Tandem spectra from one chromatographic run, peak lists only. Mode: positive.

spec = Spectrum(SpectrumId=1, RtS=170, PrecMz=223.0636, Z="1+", productMz=[91.9875, 106.8692, 168.9035, 193.8403, 196.7670, 209.0134], relInt=[16, 15, 15, 15, 17, 100])

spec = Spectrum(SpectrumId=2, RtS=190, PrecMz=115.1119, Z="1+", productMz=[54.8946, 68.9040, 81.0009, 90.9485, 91.0576, 92.0577, 93.0370, 93.8887, 95.0165, 96.9956, 97.0798, 103.8467, 104.9734, 108.9592], relInt=[3, 3, 14, 17, 100, 5, 5, 4, 6, 9, 4, 4, 4, 7])

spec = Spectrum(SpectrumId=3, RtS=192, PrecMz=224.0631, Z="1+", productMz=[50.9509, 51.0543, 55.0635, 74.0262, 76.0357, 93.0675, 119.9393, 150.1715, 163.1790, 184.8248, 209.0131], relInt=[50, 56, 48, 48, 49, 59, 56, 63, 52, 56, 100])

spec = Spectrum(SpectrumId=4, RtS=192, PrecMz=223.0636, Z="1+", productMz=[55.0614, 58.9522, 59.8891, 84.0145, 110.8746, 209.0132], relInt=[17, 14, 15, 16, 21, 100])

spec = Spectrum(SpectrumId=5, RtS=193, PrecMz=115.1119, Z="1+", productMz=[81.0009, 90.9484, 91.0576, 92.0576, 95.0166, 96.9960, 101.9693, 108.9589], relInt=[5, 16, 100, 4, 8, 17, 4, 5])

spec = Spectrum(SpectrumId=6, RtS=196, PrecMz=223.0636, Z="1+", productMz=[52.4722, 60.5267, 62.7685, 155.0655, 173.5217, 173.5293, 199.6916, 209.0133], relInt=[15, 15, 14, 16, 100, 15, 17, 82])

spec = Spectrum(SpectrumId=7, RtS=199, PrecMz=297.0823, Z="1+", productMz=[55.0783, 93.0631, 96.1130, 104.9983, 265.0219, 266.9993, 276.9392, 283.0310], relInt=[6, 6, 6, 6, 12, 52, 6, 100])

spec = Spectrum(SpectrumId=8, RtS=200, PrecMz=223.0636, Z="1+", productMz=[78.0048, 96.1287, 107.8549, 122.0545, 122.1016, 125.9214, 209.0134], relInt=[19, 20, 20, 22, 21, 22, 100])

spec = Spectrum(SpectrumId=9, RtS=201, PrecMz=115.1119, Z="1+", productMz=[55.9287, 81.0008, 90.9485, 91.0576, 95.0165, 96.9959, 108.9590], relInt=[5, 6, 26, 100, 7, 11, 8])

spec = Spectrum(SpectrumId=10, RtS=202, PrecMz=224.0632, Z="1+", productMz=[54.0231, 58.9867, 76.9202, 121.9501, 209.0130], relInt=[29, 33, 31, 39, 100])

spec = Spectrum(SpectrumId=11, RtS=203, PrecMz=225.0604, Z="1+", productMz=[59.9570, 70.1044, 124.0417, 156.1796, 200.1751], relInt=[88, 91, 88, 100, 80])

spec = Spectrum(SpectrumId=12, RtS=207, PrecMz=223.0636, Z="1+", productMz=[129.1339, 159.9254, 186.1314, 209.0134, 211.8441, 211.8589, 216.2709], relInt=[21, 20, 17, 100, 20, 17, 21])

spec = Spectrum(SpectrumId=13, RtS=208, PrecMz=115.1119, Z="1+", productMz=[64.9495, 81.0008, 90.0696, 90.9485, 91.0576, 92.0576, 93.0374, 95.0166, 96.9958, 108.9588], relInt=[4, 13, 5, 20, 100, 6, 6, 7, 8, 6])

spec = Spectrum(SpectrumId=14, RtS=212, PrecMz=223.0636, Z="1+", productMz=[52.9256, 58.0265, 62.9228, 87.1090, 91.0581, 98.0808, 101.0456, 122.8806, 125.8596, 138.8977, 209.0133], relInt=[17, 17, 15, 17, 24, 17, 17, 18, 20, 19, 100])

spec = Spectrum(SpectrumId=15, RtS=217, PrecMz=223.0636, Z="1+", productMz=[59.9811, 139.8374, 158.8799, 209.0133], relInt=[20, 21, 21, 100])

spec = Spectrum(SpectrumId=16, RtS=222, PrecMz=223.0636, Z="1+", productMz=[62.0093, 93.0156, 116.1269, 138.0817, 189.8629, 209.0128], relInt=[51, 45, 47, 42, 49, 100])

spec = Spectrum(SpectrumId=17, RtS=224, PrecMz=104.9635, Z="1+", productMz=[75.9617, 81.0008, 81.8669, 86.9932, 91.0576, 95.0165, 95.0500, 96.9958], relInt=[3, 4, 4, 9, 100, 5, 15, 4])

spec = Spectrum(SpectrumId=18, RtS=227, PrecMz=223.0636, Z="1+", productMz=[50.9169, 69.9785, 97.0220, 151.9814, 209.0131], relInt=[48, 50, 46, 52, 100])

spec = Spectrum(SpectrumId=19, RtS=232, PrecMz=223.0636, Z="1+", productMz=[55.0104, 60.9191, 134.0773, 141.0022, 159.0643, 160.8578, 176.0873, 177.0752, 209.0127], relInt=[55, 50, 58, 49, 98, 53, 65, 65, 100])

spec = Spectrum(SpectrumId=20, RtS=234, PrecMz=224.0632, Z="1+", productMz=[76.9989, 79.9388, 101.9005, 125.8304, 155.9691, 209.0124], relInt=[66, 49, 54, 56, 70, 100])

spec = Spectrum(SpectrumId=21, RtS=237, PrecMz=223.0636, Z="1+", productMz=[51.1216, 59.8087, 106.0041, 116.7932, 159.2333, 173.5166, 173.5258, 209.0126], relInt=[16, 14, 17, 18, 18, 33, 100, 29])

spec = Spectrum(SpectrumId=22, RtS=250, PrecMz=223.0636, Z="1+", productMz=[132.0620, 204.0244, 205.8853, 209.0129, 210.9844], relInt=[52, 58, 54, 100, 55])

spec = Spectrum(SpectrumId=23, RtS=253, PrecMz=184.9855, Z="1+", productMz=[65.8011, 67.4622, 78.7776, 112.3308, 116.9726, 117.9805, 128.6966, 132.5369, 144.3578, 173.5224], relInt=[5, 6, 6, 5, 13, 13, 5, 6, 6, 100])

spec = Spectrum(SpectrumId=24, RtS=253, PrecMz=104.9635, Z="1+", productMz=[79.0214, 81.0005, 90.9481, 91.0576, 93.0373, 95.0167, 95.0497, 96.9954, 103.0549], relInt=[3, 17, 4, 100, 6, 19, 6, 18, 3])

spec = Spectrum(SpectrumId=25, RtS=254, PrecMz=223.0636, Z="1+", productMz=[98.9848, 122.9478, 126.0550, 209.0129, 214.0149, 219.1100], relInt=[53, 51, 48, 100, 47, 46])

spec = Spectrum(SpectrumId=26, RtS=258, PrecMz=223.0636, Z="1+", productMz=[54.0600, 101.9189, 108.8432, 108.8811, 113.1391, 209.0129], relInt=[77, 73, 79, 71, 64, 100])

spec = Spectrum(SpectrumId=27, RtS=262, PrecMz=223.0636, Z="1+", productMz=[54.9512, 101.9787, 202.1123, 207.8599, 209.0122], relInt=[80, 87, 79, 80, 100])

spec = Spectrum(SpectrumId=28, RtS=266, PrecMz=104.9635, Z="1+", productMz=[79.0216, 79.0550, 81.0005, 85.9209, 90.9483, 91.0576, 93.0374, 93.0840, 95.0167, 95.0498, 96.9953], relInt=[3, 2, 18, 3, 5, 100, 13, 2, 16, 5, 17])

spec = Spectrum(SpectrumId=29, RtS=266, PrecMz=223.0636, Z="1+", productMz=[52.9876, 59.9019, 63.9607, 82.9023, 98.8855, 159.0715, 201.9490, 209.0130], relInt=[70, 59, 63, 63, 66, 76, 66, 100])

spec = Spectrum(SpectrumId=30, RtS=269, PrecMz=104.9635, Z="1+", productMz=[59.9502, 81.0010, 90.9485, 91.0582, 93.0374, 95.0167, 95.0498, 96.9960], relInt=[3, 13, 10, 100, 10, 18, 5, 20])

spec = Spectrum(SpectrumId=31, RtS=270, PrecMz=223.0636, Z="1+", productMz=[51.9965, 85.8780, 102.8510, 103.0482, 120.0536, 209.0130], relInt=[69, 68, 60, 71, 58, 100])

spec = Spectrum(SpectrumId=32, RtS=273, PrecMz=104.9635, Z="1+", productMz=[51.0681, 60.0194, 79.0215, 81.0005, 91.0576, 93.0373, 95.0167, 95.0498, 96.9953], relInt=[2, 3, 3, 19, 100, 8, 19, 5, 24])

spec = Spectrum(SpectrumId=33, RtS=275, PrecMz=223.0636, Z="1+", productMz=[50.2565, 54.1586, 57.3030, 67.6242, 68.6340, 86.3115, 96.2408, 107.7877, 125.2672, 129.1753, 160.5550, 173.5245, 209.0130], relInt=[19, 19, 22, 21, 21, 23, 22, 22, 26, 24, 24, 100, 34])

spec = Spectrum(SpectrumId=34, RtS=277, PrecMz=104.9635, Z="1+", productMz=[59.9635, 81.0010, 90.9483, 91.0576, 93.0372, 95.0162, 95.0497, 96.9954], relInt=[2, 12, 11, 100, 4, 20, 5, 18])

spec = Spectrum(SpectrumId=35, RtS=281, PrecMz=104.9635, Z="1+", productMz=[81.0009, 90.9484, 91.0582, 93.0372, 95.0162, 95.0497, 96.9959], relInt=[12, 4, 100, 9, 24, 5, 16])

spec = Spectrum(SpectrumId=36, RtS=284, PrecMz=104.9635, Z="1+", productMz=[62.0937, 69.9728, 79.0215, 81.0010, 90.9482, 91.0576, 93.0374, 95.0161, 95.0498, 96.9953], relInt=[3, 3, 4, 17, 4, 100, 5, 21, 6, 21])

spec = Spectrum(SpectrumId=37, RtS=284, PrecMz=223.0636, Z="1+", productMz=[66.9779, 115.1429, 135.0447, 209.0132], relInt=[59, 68, 59, 100])

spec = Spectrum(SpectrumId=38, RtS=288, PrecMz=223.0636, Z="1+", productMz=[56.9858, 65.9973, 71.0791, 209.0126], relInt=[27, 26, 26, 100])

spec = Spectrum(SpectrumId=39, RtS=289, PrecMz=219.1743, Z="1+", productMz=[160.0619, 161.0592, 161.0665, 200.0932, 201.0983], relInt=[100, 4, 13, 26, 4])

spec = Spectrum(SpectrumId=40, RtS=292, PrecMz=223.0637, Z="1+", productMz=[51.2170, 53.7426, 59.1097, 72.6641, 79.5760, 89.5055, 97.2965, 128.0547, 131.3267, 162.5141, 163.0312, 163.7130, 173.5188, 173.5274, 184.0323], relInt=[36, 31, 33, 32, 35, 34, 38, 31, 34, 34, 29, 36, 100, 71, 42])

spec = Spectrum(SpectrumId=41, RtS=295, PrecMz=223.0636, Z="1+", productMz=[96.8595, 116.1410, 209.0129, 209.1686], relInt=[56, 57, 100, 56])

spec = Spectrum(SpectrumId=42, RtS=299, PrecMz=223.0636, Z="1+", productMz=[61.0561, 64.8964, 84.9605, 209.0135], relInt=[65, 76, 77, 100])

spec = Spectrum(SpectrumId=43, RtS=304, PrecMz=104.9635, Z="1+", productMz=[54.0816, 79.0216, 79.0546, 79.8827, 81.0010, 90.9482, 91.0576, 93.0374, 95.0161, 95.0498, 95.9835, 96.9955], relInt=[3, 3, 3, 2, 15, 5, 100, 5, 24, 10, 3, 21])

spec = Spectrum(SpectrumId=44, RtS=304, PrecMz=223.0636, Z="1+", productMz=[81.9336, 84.8790, 99.9403, 153.9941, 209.0126], relInt=[56, 60, 65, 53, 100])

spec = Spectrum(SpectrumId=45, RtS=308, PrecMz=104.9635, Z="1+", productMz=[63.9603, 70.0873, 81.0009, 91.0576, 93.0374, 95.0162, 95.0498, 96.9959], relInt=[3, 3, 13, 100, 4, 22, 4, 15])

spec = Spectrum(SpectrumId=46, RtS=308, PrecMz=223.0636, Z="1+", productMz=[50.0772, 70.9203, 124.0477, 174.1849, 200.0436, 209.0130], relInt=[68, 61, 56, 59, 68, 100])

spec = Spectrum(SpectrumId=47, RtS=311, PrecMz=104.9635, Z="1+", productMz=[56.0434, 71.9773, 81.0009, 88.0509, 90.9483, 91.0576, 93.0373, 95.0167, 95.0498, 96.9954], relInt=[2, 2, 12, 2, 3, 100, 5, 20, 5, 17])

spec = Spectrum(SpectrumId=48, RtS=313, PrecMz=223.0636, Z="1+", productMz=[57.0861, 72.9128, 75.9227, 152.8705], relInt=[88, 85, 82, 100])

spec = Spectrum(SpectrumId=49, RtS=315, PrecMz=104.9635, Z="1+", productMz=[81.0008, 90.9484, 91.0576, 93.0372, 95.0161, 95.0497, 96.9928, 96.9960], relInt=[6, 3, 100, 10, 23, 5, 4, 20])

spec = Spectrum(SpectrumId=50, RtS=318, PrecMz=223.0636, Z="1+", productMz=[70.8943, 79.0550, 118.9150, 165.0285, 186.9710, 209.0126], relInt=[70, 70, 74, 85, 81, 100])

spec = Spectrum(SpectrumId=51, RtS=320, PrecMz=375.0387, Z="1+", productMz=[51.0044, 86.9531, 112.0704, 160.9921, 163.0068, 164.9860, 165.9945, 179.0018, 181.0173, 182.9978, 184.0053, 197.0121, 199.0278, 204.0793, 217.0400, 225.0073, 235.9420, 242.0116, 243.0175, 261.0285, 264.1290, 357.2677], relInt=[2, 2, 2, 5, 82, 21, 5, 17, 100, 11, 3, 18, 89, 3, 3, 16, 2, 3, 63, 44, 2, 3])

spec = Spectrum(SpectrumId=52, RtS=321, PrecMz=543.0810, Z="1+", productMz=[78.9473, 84.9776, 100.9299, 130.9530, 163.0077, 164.9868, 179.0030, 181.0175, 197.0125, 199.0277, 225.0092, 243.0178, 261.0284, 272.0509, 309.3831, 329.0355, 331.0517, 349.0612, 375.0383, 393.0499, 480.2630, 491.5777], relInt=[5, 4, 4, 4, 8, 5, 6, 46, 11, 51, 25, 100, 52, 4, 4, 8, 17, 8, 70, 44, 5, 5])

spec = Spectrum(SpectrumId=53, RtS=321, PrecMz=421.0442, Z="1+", productMz=[133.0294, 163.0081, 179.0024, 181.0174, 188.7956, 194.9738, 197.0136, 198.0165, 199.0284, 211.9783, 212.9848, 225.0083, 239.9716, 243.0178, 257.9821, 258.9868, 261.0307, 285.2559, 297.9941, 298.9998, 300.0075, 386.9213], relInt=[6, 18, 7, 29, 4, 100, 17, 4, 27, 15, 45, 13, 39, 59, 37, 5, 23, 4, 6, 71, 18, 4])

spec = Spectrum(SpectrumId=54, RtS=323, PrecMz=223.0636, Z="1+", productMz=[64.3305, 79.6510, 84.4985, 94.5391, 100.5883, 104.8223, 114.4873, 121.3474, 164.1203, 173.5186, 173.5282, 180.8834, 211.6889], relInt=[12, 14, 19, 12, 12, 13, 12, 12, 15, 100, 65, 13, 15])

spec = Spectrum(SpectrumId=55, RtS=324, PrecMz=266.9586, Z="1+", productMz=[78.9697, 123.0451, 133.0293, 139.0482, 154.9886, 181.0358, 191.0205, 194.9755, 209.0213, 209.0296, 237.0263, 256.3091], relInt=[6, 100, 14, 7, 7, 24, 9, 24, 6, 42, 28, 6])

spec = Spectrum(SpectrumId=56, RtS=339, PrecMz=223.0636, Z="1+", productMz=[51.0167, 92.9745, 121.9227, 148.0627, 154.8556, 155.8968, 160.0113, 209.0130], relInt=[50, 53, 49, 100, 49, 46, 44, 90])

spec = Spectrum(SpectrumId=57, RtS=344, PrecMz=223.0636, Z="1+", productMz=[84.9604, 156.8057, 208.9300, 209.0127], relInt=[85, 75, 71, 100])

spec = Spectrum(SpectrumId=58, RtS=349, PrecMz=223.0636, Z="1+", productMz=[61.0669, 100.0743, 209.0133, 219.7898], relInt=[53, 53, 100, 63])

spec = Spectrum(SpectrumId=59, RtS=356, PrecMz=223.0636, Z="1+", productMz=[75.0637, 81.0994, 83.0703, 88.9932, 101.0428, 127.0580, 177.0410, 209.0131], relInt=[23, 20, 21, 19, 100, 22, 45, 34])

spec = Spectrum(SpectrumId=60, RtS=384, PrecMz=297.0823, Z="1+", productMz=[50.9102, 67.0013, 122.1369, 217.7521, 283.0342, 283.1786], relInt=[17, 18, 16, 18, 100, 20])

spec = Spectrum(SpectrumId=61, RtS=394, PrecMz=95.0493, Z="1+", productMz=[63.0539, 64.0902, 70.0282, 86.0457, 86.8741, 92.8989, 95.0499], relInt=[5, 4, 4, 4, 5, 5, 100])

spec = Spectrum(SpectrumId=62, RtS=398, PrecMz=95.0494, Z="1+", productMz=[57.0526, 95.0500], relInt=[5, 100])

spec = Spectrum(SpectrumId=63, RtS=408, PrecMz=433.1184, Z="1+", productMz=[84.9600, 231.0442, 232.0475, 249.0547, 259.0390, 260.0232, 260.0423, 277.0497], relInt=[6, 76, 2, 16, 100, 2, 4, 12])

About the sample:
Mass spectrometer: Thermo Fusion
Material: metabolite standards
Run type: standard
Dataset: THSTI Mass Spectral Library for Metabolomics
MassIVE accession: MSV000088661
